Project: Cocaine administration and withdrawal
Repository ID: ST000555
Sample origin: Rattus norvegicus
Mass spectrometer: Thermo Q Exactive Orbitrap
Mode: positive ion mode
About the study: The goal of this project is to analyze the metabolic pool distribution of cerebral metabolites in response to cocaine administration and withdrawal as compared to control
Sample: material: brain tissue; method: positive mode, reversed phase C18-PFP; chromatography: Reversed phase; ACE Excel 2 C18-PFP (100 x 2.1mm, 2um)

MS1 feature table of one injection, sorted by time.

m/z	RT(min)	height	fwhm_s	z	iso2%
647.0	4.75	6.3e4	2	-	-
542.5	4.75	4.9e4	2	-	-
194.7	4.75	4.9e4	4	-	-
649.2	4.75	3.6e4	2	1	-
188.1	4.75	3.5e4	6	-	-
636.6	4.75	2.9e4	2	-	-
525.2	4.75	2.7e4	2	-	-
539.6	4.75	2.7e4	4	-	-
540.4	4.75	2.6e4	4	-	-
543.4	4.75	5.3e4	2	1	-
551.3	4.75	4.0e4	2	-	-
550.1	4.75	3.8e4	3	-	-
863.6	4.75	2.9e4	3	-	-
969.2	4.75	2.8e4	1	-	-
659.6	4.75	2.6e4	2	-	-
558.4	4.76	6.4e4	1	1	-
564.5	4.76	5.0e4	4	-	-
554.1	4.76	3.9e4	2	-	-
665.6	4.76	3.6e4	4	-	-
555.8	4.76	3.4e4	2	1	-
557.5	4.76	3.1e4	3	-	-
561.2	4.76	3.1e4	4	-	-
674.4	4.76	2.9e4	3	1	-
657.6	4.76	2.8e4	2	1	-
666.4	4.76	2.8e4	3	-	-
254.7	4.76	2.7e4	5	-	-
401.4	4.77	5.1e4	2	1	21
379.2	4.77	4.8e4	3	1	12
395.1	4.77	4.1e4	2	-	-
902.5	4.77	2.9e4	3	-	-
571.7	4.78	4.1e4	3	1	-
561.7	4.78	3.5e4	4	-	-
986.7	4.78	3.4e4	3	-	-
677.8	4.78	3.1e4	3	1	-
569.0	4.78	2.6e4	3	1	-
282.4	4.78	2.9e4	6	-	-
244.1	4.79	9.3e4	2	1	-
228.2	4.79	6.0e4	2	-	-
970.0	4.79	3.5e4	2	-	-
338.2	4.80	2.8e4	3	-	-
978.3	4.81	7.7e4	3	-	-
931.9	4.82	6.6e4	4	-	-
409.2	4.82	3.2e4	4	-	-
447.4	4.82	3.1e4	3	-	-
870.1	4.82	2.8e4	3	-	-
965.3	4.83	5.0e4	4	-	-
962.1	4.83	4.1e4	2	-	-
86.5	4.83	3.3e4	7	-	-
964.4	4.83	2.7e4	2	-	-
946.6	4.84	1.2e5	3	-	-
945.2	4.84	1.2e5	3	-	-
939.0	4.84	1.2e5	2	1	-
963.7	4.84	1.2e5	3	-	-
986.8	4.84	9.2e4	2	-	-
999.8	4.84	8.1e4	3	-	-
950.7	4.84	7.0e4	3	1	-
929.9	4.84	6.9e4	2	-	-
972.0	4.84	6.5e4	4	-	-
922.3	4.84	5.8e4	2	-	-
879.5	4.84	5.5e4	3	-	-
204.2	4.84	5.0e4	5	-	-
902.4	4.84	4.4e4	2	-	-
953.7	4.84	1.2e5	4	-	-
980.1	4.84	1.1e5	3	-	-
991.6	4.84	9.9e4	2	-	-
933.3	4.84	9.6e4	3	-	-
165.0	4.84	8.3e4	16	-	-
990.6	4.84	7.1e4	4	-	-
969.6	4.84	6.7e4	2	-	-
336.4	4.84	6.5e4	3	-	-
924.5	4.84	5.1e4	2	-	-
938.1	4.84	5.1e4	2	-	-
890.9	4.84	4.9e4	3	-	-
989.5	4.84	4.8e4	4	-	-
838.6	4.84	3.3e4	2	-	-
92.4	4.84	3.2e4	3	-	-
967.3	4.85	8.8e4	4	1	-
904.7	4.85	5.3e4	2	-	-
961.2	4.86	1.1e5	2	-	-
897.6	4.86	7.6e4	2	-	-
948.9	4.86	7.1e4	4	1	-
983.3	4.86	5.0e4	3	-	-
923.7	4.86	4.4e4	2	-	-
822.9	4.86	4.2e4	4	-	-
870.9	4.86	3.5e4	3	-	-
242.2	4.86	3.4e4	2	-	-
868.4	4.86	3.1e4	4	-	-
214.3	4.86	2.6e4	3	-	-
937.2	4.87	1.2e5	2	-	-
958.1	4.87	8.9e4	3	-	-
969.9	4.87	7.4e4	5	1	-
935.1	4.87	7.0e4	2	-	-
219.1	4.87	5.8e4	2	-	-
194.8	4.87	5.2e4	5	-	-
836.0	4.87	4.9e4	3	-	-
987.1	4.87	4.5e4	2	-	-
94.4	4.87	4.1e4	11	-	-
874.0	4.87	3.6e4	3	-	-
869.2	4.87	3.5e4	2	-	-
995.0	4.87	3.4e4	8	-	-
